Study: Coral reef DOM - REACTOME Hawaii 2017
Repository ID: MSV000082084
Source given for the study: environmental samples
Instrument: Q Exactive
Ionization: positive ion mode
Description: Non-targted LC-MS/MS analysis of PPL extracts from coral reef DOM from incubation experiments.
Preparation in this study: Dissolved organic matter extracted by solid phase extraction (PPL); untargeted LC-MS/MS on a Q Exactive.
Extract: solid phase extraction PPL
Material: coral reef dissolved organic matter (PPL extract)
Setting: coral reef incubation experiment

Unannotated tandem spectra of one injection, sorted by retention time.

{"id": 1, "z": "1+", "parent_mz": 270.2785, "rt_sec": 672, "data": [[106.9387, 4], [107.0257, 3], [158.1538, 35], [270.2791, 100]]}

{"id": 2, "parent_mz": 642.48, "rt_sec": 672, "data": [[75.0263, 2], [89.0597, 3], [91.0573, 62], [93.0366, 1], [114.0733, 2], [149.0447, 5], [163.0604, 2], [167.0555, 14], [181.0712, 3], [221.0844, 3], [223.0637, 21], [225.0428, 18], [227.0219, 4], [237.0792, 76], [239.0951, 8], [266.9981, 3], [268.9781, 13], [281.0505, 5], [283.0298, 5], [285.0091, 65], [297.0822, 4], [299.0609, 54], [303.0193, 6], [311.0972, 3], [324.9856, 2], [341.0174, 3], [342.9969, 3], [344.9747, 3], [355.0700, 100], [359.0285, 30], [371.1013, 18], [373.0807, 12], [418.9942, 2], [429.0886, 11], [445.1186, 2], [447.3467, 6]]}

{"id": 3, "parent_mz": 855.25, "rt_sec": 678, "data": [[91.0573, 100], [122.1240, 12], [149.0447, 19], [223.0634, 13], [225.0434, 14], [282.3335, 13], [285.0089, 14], [287.0063, 23], [299.0595, 24], [300.0617, 19], [301.0616, 20], [355.0700, 23], [356.0720, 25], [357.0685, 71], [358.0695, 49], [359.0681, 21], [360.0290, 20], [361.0245, 25], [362.0298, 17], [589.4980, 13], [642.2229, 14], [824.9951, 17]]}

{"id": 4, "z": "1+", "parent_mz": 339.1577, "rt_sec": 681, "data": [[81.0699, 2], [95.0856, 4], [109.1012, 3], [123.1167, 3], [135.1166, 1], [137.1319, 1], [142.9386, 88], [339.1578, 100]]}

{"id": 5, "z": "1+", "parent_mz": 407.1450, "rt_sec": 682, "data": [[142.9384, 36], [165.0074, 1], [295.1520, 1], [333.0870, 1], [339.1579, 100]]}

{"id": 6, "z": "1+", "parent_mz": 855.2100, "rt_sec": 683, "data": [[91.0573, 36], [167.0551, 22], [225.0428, 8], [226.0446, 5], [285.0111, 7], [299.0603, 8], [300.0618, 8], [345.9767, 5], [356.0713, 9], [359.0285, 10], [360.0259, 6], [371.1622, 29], [373.0827, 4], [415.0372, 5], [418.9949, 7], [419.9963, 7], [564.0707, 5], [687.6418, 5], [719.3266, 5], [855.2047, 100]]}

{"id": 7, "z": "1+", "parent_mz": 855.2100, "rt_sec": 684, "data": [[91.0574, 31], [147.0479, 4], [167.0552, 14], [225.0422, 6], [285.0114, 4], [299.0609, 10], [300.0611, 6], [328.1158, 5], [356.0709, 9], [359.0271, 4], [371.1633, 21], [415.0392, 5], [420.0002, 5], [613.3282, 4], [649.3026, 5], [719.3301, 8], [765.6088, 5], [795.1033, 5], [855.2093, 100]]}

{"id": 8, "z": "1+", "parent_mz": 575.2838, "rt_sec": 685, "data": [[235.1804, 1], [310.0901, 2], [339.1552, 2], [371.1201, 3], [371.1632, 35], [439.1512, 11], [455.3311, 10], [495.3294, 2], [575.2841, 100]]}

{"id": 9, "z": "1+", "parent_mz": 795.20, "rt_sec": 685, "data": [[91.0574, 17], [167.0554, 6], [237.0799, 6], [299.0607, 6], [302.8056, 4], [316.3316, 4], [356.0732, 7], [360.0270, 6], [367.7322, 4], [795.2047, 100]]}

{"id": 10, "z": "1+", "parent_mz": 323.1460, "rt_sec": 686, "data": [[109.1011, 1], [251.1246, 12], [300.0614, 5], [323.1461, 100]]}

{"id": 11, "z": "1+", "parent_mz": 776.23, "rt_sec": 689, "data": [[75.0261, 2], [91.0573, 80], [93.0365, 2], [114.0733, 2], [149.0448, 13], [167.0554, 31], [221.0840, 2], [223.0636, 32], [225.0429, 29], [227.0221, 6], [239.0948, 7], [266.9978, 3], [268.9778, 15], [281.0502, 10], [283.0298, 7], [285.0091, 70], [297.0817, 7], [299.0609, 95], [303.0193, 7], [324.9856, 4], [339.0385, 1], [341.0174, 5], [342.9971, 6], [344.9763, 6], [355.0699, 100], [359.0285, 65], [371.1012, 26], [373.0804, 10], [415.0368, 6], [429.0885, 22], [445.1197, 5], [447.1004, 1], [447.3467, 7], [448.3495, 2], [503.1071, 2]]}

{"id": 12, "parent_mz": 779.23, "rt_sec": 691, "data": [[91.0574, 100], [92.0562, 10], [93.0543, 7], [149.0450, 12], [167.0553, 29], [168.0557, 8], [223.0636, 29], [224.0635, 13], [225.0426, 23], [225.0621, 8], [226.0430, 10], [268.9778, 8], [285.0086, 47], [286.0092, 31], [287.0069, 24], [288.0072, 12], [299.0605, 62], [300.0613, 53], [301.0587, 38], [302.0597, 13], [355.0703, 48], [356.0709, 56], [357.0684, 47], [358.0685, 32], [359.0281, 31], [360.0293, 34], [361.0263, 27], [362.0266, 18], [371.1012, 12], [372.1024, 12], [373.1009, 10], [374.1020, 9], [430.0876, 15], [431.0869, 12], [432.0865, 12], [447.3460, 13]]}

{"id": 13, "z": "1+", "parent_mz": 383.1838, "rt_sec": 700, "data": [[106.8476, 2], [142.9385, 26], [147.0735, 2], [184.1133, 2], [211.1466, 2], [383.1827, 100]]}

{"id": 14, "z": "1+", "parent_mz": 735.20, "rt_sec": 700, "data": [[91.0573, 2], [158.9646, 2], [163.0597, 2], [165.1361, 1], [181.0708, 3], [182.0718, 2], [218.8895, 2], [223.0619, 2], [225.0597, 3], [226.9512, 7], [237.0791, 77], [238.0801, 72], [239.0763, 100], [240.0774, 48], [241.0736, 16], [242.0750, 4], [254.9114, 2], [299.0604, 2], [301.0578, 2], [313.0962, 3], [387.0571, 2], [388.0595, 2], [392.7942, 2], [488.1435, 2], [544.9368, 1], [654.1015, 2], [735.2003, 39]]}

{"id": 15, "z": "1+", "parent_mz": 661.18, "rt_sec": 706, "data": [[91.0572, 1], [163.0603, 3], [181.0709, 6], [182.0715, 4], [183.0682, 5], [184.0712, 1], [223.0650, 3], [224.0644, 1], [225.0420, 1], [225.0615, 4], [226.0636, 1], [237.0794, 59], [238.0800, 68], [239.0765, 100], [240.0774, 60], [241.0740, 21], [242.0748, 6], [301.0590, 1], [302.0567, 1], [312.0983, 3], [313.0957, 4], [314.0956, 5], [315.0952, 1], [661.1818, 97]]}

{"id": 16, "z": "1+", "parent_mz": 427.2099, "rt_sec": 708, "data": [[86.8810, 1], [87.0443, 3], [90.9765, 2], [120.9599, 2], [142.9386, 14], [198.9915, 1], [386.1817, 4], [427.2102, 100]]}

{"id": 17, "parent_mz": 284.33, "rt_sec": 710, "data": [[100.0581, 1], [182.0961, 1], [212.0420, 1], [284.3304, 100]]}

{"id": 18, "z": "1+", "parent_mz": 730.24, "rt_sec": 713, "data": [[91.0573, 13], [134.0836, 2], [137.0004, 16], [167.0548, 3], [211.0191, 12], [223.0641, 10], [225.0434, 3], [237.0801, 4], [285.0083, 3], [285.0376, 49], [286.0391, 22], [299.0619, 8], [303.8372, 2], [355.0714, 17], [359.0279, 14], [360.0595, 4], [371.1019, 4], [394.3018, 2], [409.3151, 2], [429.0883, 4], [467.1015, 47], [468.1024, 100], [541.1217, 28], [542.0422, 4], [542.1213, 96], [616.1402, 8], [681.6934, 2], [704.0498, 3]]}

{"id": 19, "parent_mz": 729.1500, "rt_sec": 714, "data": [[91.0573, 3], [137.0005, 11], [153.0815, 2], [211.0191, 14], [285.0380, 45], [355.0716, 2], [359.0580, 4], [467.1018, 100], [541.1210, 71], [589.0347, 3], [615.1323, 4]]}

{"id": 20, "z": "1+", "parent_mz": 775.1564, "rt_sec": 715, "data": [[140.9689, 5], [285.0371, 60], [467.1030, 100], [503.9953, 6], [526.5133, 6], [541.1198, 81], [548.2818, 6], [615.1461, 9], [707.1671, 74], [729.1573, 9]]}

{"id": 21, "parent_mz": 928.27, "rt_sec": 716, "data": [[75.0440, 5], [91.0574, 100], [92.0566, 5], [93.0539, 5], [149.0450, 13], [167.0551, 29], [169.0522, 5], [223.0638, 12], [224.0655, 5], [225.0429, 19], [227.0404, 6], [239.0949, 5], [285.0099, 36], [286.0084, 18], [287.0056, 25], [288.0068, 5], [299.0610, 41], [300.0603, 20], [301.0583, 27], [355.0684, 37], [356.0709, 25], [357.0678, 42], [358.0676, 24], [359.0279, 23], [359.0667, 12], [360.0293, 19], [361.0266, 35], [362.0262, 12], [371.1010, 11], [372.1015, 5], [373.1015, 11], [418.9941, 6], [429.0907, 6], [430.0899, 6], [431.0877, 21], [447.3509, 10]]}

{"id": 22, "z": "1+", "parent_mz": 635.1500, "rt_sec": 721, "data": [[88.0281, 3], [90.9766, 58], [158.9641, 60], [184.1059, 3], [197.7911, 3], [224.2019, 4], [226.9514, 100], [233.2515, 4], [294.9384, 5], [362.9253, 7], [440.6953, 4], [488.4400, 4], [583.0386, 4], [635.1444, 52]]}

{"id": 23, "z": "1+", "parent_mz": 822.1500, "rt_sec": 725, "data": [[76.1005, 4], [91.0573, 100], [135.1178, 4], [144.1776, 5], [149.0448, 44], [167.0557, 56], [225.0428, 9], [233.9419, 5], [239.0949, 23], [285.0077, 6], [299.0609, 44], [344.9773, 52], [355.0677, 6], [357.0483, 5], [359.0273, 22], [400.9868, 5], [415.0359, 35], [418.9953, 59], [447.3411, 7], [453.7616, 5], [460.9497, 11], [478.9616, 17], [489.0543, 29], [534.9679, 10], [549.0228, 10], [594.9302, 7], [608.9889, 11], [618.7841, 5], [711.9774, 5]]}

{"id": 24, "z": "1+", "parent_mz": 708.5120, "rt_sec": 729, "data": [[327.0779, 15], [383.1408, 31], [384.1416, 1], [439.2033, 59], [440.2049, 1], [441.2112, 2], [495.2657, 100], [496.2701, 4], [497.2711, 4], [551.3281, 53], [553.3365, 3], [607.3912, 63], [609.3985, 3], [663.4543, 48], [665.4604, 2]]}

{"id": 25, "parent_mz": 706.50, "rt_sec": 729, "data": [[162.9974, 1], [298.9720, 1], [327.0778, 13], [383.1399, 30], [439.2036, 60], [495.2657, 100], [551.3286, 51], [607.3907, 60], [663.4536, 35], [687.3751, 1]]}

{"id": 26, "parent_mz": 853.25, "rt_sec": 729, "data": [[75.0264, 7], [91.0575, 100], [125.0540, 6], [137.9134, 6], [149.0451, 8], [167.0552, 36], [223.0635, 7], [225.0439, 20], [225.0634, 8], [285.0093, 30], [286.0089, 24], [287.0067, 12], [299.0616, 55], [300.0609, 31], [301.0597, 9], [323.7262, 7], [344.9777, 9], [345.9770, 8], [355.0699, 54], [356.0711, 53], [357.0692, 50], [358.0680, 13], [359.0279, 25], [360.0301, 13], [361.0281, 12], [362.0272, 11], [372.0653, 7], [373.0599, 7], [418.9941, 14], [419.9928, 7], [429.0913, 7], [430.0873, 10], [431.0907, 8], [490.0551, 11]]}

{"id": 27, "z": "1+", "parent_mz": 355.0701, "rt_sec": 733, "data": [[82.9450, 6], [90.9766, 8], [91.0574, 100], [93.0366, 3], [114.0735, 2], [165.0639, 1], [266.9991, 3], [268.9779, 25], [285.0092, 84], [303.0205, 10], [339.0375, 2], [355.0701, 63]]}

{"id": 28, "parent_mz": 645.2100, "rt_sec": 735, "data": [[91.0574, 100], [92.0562, 13], [93.0540, 13], [167.0555, 12], [223.0634, 19], [224.0643, 14], [225.0438, 12], [225.0596, 11], [226.0430, 9], [237.0793, 51], [238.0798, 49], [239.0758, 38], [240.0766, 16], [270.9759, 10], [285.0087, 39], [286.0085, 30], [287.0069, 43], [288.0067, 17], [299.0603, 32], [300.0610, 34], [301.0585, 39], [302.0580, 25], [355.0700, 38], [356.0709, 66], [357.0682, 80], [358.0681, 87], [360.0288, 18], [361.0252, 23], [362.0270, 22], [372.1021, 12], [373.1009, 17], [374.0994, 14], [375.0792, 12], [431.0869, 10], [432.0864, 13], [447.3439, 14]]}

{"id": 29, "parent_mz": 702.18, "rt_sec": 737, "data": [[91.0573, 95], [149.0448, 29], [158.9635, 3], [167.0554, 77], [221.0844, 10], [223.0635, 25], [225.0438, 27], [226.9504, 4], [227.0219, 4], [237.0787, 11], [239.0950, 45], [268.9785, 5], [281.0502, 11], [283.0289, 10], [285.0092, 41], [297.0820, 4], [299.0611, 100], [342.9956, 4], [344.9764, 36], [355.0701, 68], [359.0283, 51], [371.0632, 15], [371.1021, 12], [373.0812, 5], [415.0364, 46], [418.9945, 5], [429.0873, 11], [445.0840, 3], [447.3468, 5], [460.9509, 26], [475.0011, 14], [478.9618, 14], [493.0158, 4], [528.9115, 3], [549.0230, 12], [577.3767, 3]]}

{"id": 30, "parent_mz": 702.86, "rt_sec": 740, "data": [[90.9766, 42], [91.0574, 60], [107.0523, 9], [149.0450, 8], [158.9640, 59], [167.0554, 17], [181.0707, 13], [223.0629, 4], [225.0434, 12], [226.9516, 100], [239.0944, 4], [285.0099, 27], [286.0098, 17], [294.9377, 4], [299.0615, 27], [300.0614, 19], [342.9964, 3], [343.9992, 8], [344.9763, 9], [345.9758, 3], [355.0706, 27], [356.0708, 32], [357.0129, 9], [358.0124, 9], [359.0279, 40], [360.0300, 44], [362.9265, 20], [371.0605, 15], [371.0952, 4], [371.1047, 4], [372.0638, 19], [415.0370, 7], [416.0367, 4], [445.0834, 35], [446.0843, 77], [447.3475, 4]]}

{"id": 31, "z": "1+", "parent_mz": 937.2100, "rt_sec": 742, "data": [[151.0163, 24], [154.8228, 6], [215.9370, 6], [225.0356, 14], [299.0538, 12], [373.0726, 71], [447.0901, 27], [467.1020, 25], [541.1201, 100], [615.1364, 24], [869.2249, 74], [877.7287, 7], [934.6126, 6]]}

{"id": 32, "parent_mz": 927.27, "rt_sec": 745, "data": [[91.0573, 100], [92.0562, 10], [93.0544, 9], [149.0451, 10], [167.0555, 37], [168.0562, 7], [223.0640, 20], [224.0651, 7], [225.0427, 22], [239.0952, 8], [268.9769, 11], [285.0085, 55], [286.0099, 30], [287.0069, 28], [288.0076, 9], [299.0605, 50], [300.0611, 36], [301.0588, 30], [302.0588, 10], [355.0700, 68], [356.0707, 63], [357.0682, 47], [358.0683, 27], [359.0283, 52], [360.0283, 39], [361.0268, 34], [362.0266, 14], [371.1013, 13], [372.1015, 16], [373.1025, 11], [374.0881, 7], [429.0872, 13], [430.0884, 17], [431.0871, 15], [432.0918, 10], [447.3452, 12]]}

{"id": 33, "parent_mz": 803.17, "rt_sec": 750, "data": [[84.0117, 5], [90.9767, 8], [91.0570, 5], [137.0005, 8], [158.9646, 9], [211.0189, 5], [226.9510, 32], [285.0368, 7], [336.2981, 4], [359.0578, 47], [467.1024, 67], [502.7311, 5], [541.1199, 100]]}

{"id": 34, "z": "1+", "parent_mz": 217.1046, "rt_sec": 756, "data": [[80.9480, 93], [90.9767, 26], [107.9667, 4], [120.9874, 10], [148.9822, 22], [217.1047, 100]]}

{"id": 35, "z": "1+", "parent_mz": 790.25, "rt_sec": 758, "data": [[75.0262, 2], [91.0573, 78], [93.0366, 2], [149.0447, 11], [167.0554, 31], [181.0710, 4], [221.0838, 3], [223.0635, 16], [225.0428, 23], [227.0226, 5], [237.0792, 98], [239.0946, 10], [266.9987, 2], [268.9780, 13], [281.0501, 11], [283.0294, 5], [285.0090, 63], [297.0819, 4], [299.0609, 100], [303.0197, 6], [311.0968, 6], [324.9854, 4], [341.0181, 5], [342.9971, 7], [344.9762, 9], [355.0699, 96], [359.0285, 78], [371.1011, 23], [373.0805, 10], [415.0368, 9], [429.0884, 29], [445.1205, 7], [447.1007, 2], [447.3470, 7], [448.3505, 3], [503.1051, 4]]}

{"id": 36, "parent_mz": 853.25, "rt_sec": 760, "data": [[91.0573, 100], [92.0564, 10], [149.0451, 14], [167.0553, 29], [168.0556, 5], [181.0711, 5], [223.0637, 21], [224.0648, 5], [225.0428, 16], [226.0428, 5], [239.0955, 4], [285.0090, 41], [286.0089, 28], [287.0060, 22], [299.0603, 47], [300.0618, 31], [301.0587, 28], [302.0608, 7], [355.0701, 42], [356.0712, 53], [357.0685, 49], [358.0687, 24], [359.0279, 30], [360.0293, 31], [361.0266, 30], [362.0264, 13], [371.1013, 11], [372.0618, 5], [372.1031, 6], [373.0995, 7], [418.9961, 7], [419.9952, 7], [430.0879, 12], [432.0876, 6], [446.0831, 5], [447.3465, 12]]}

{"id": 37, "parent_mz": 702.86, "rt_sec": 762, "data": [[90.9766, 39], [158.9641, 55], [226.9514, 100], [294.9378, 4], [342.0336, 2], [362.9257, 18], [430.9182, 2], [436.3581, 2], [459.7674, 2]]}

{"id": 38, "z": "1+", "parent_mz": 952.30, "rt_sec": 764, "data": [[91.0573, 18], [137.0003, 8], [167.0554, 4], [211.0195, 11], [285.0081, 8], [285.0371, 3], [299.0613, 8], [355.0709, 14], [356.0657, 3], [357.0697, 3], [359.0269, 9], [360.0275, 3], [361.0255, 4], [371.1031, 3], [429.0863, 3], [433.0750, 27], [434.0766, 17], [467.1018, 23], [468.1003, 20], [508.1004, 3], [541.1202, 70], [542.1211, 100], [615.1368, 8], [616.1371, 21], [619.9579, 2]]}

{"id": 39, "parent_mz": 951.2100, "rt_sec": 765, "data": [[91.0574, 6], [137.0009, 3], [144.8929, 1], [159.0560, 1], [167.0560, 2], [211.0192, 7], [229.8954, 2], [285.0092, 5], [299.0626, 3], [300.0585, 1], [355.0691, 7], [356.0686, 2], [359.0235, 2], [359.0634, 3], [360.0281, 2], [430.0901, 2], [433.0757, 25], [467.1027, 24], [476.3416, 1], [484.6745, 1], [501.5589, 1], [507.0956, 5], [541.1210, 100], [615.1404, 18], [785.1407, 2]]}

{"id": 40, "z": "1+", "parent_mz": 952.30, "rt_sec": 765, "data": [[91.0573, 14], [91.9290, 3], [137.0006, 6], [167.0555, 5], [211.0194, 7], [223.0621, 4], [285.0091, 5], [299.0610, 6], [355.0700, 15], [357.0720, 4], [359.0266, 6], [361.0282, 4], [429.0895, 6], [433.0764, 30], [434.0755, 15], [467.0999, 30], [468.1046, 23], [541.1204, 73], [542.1206, 100], [615.1412, 5], [616.1393, 21]]}
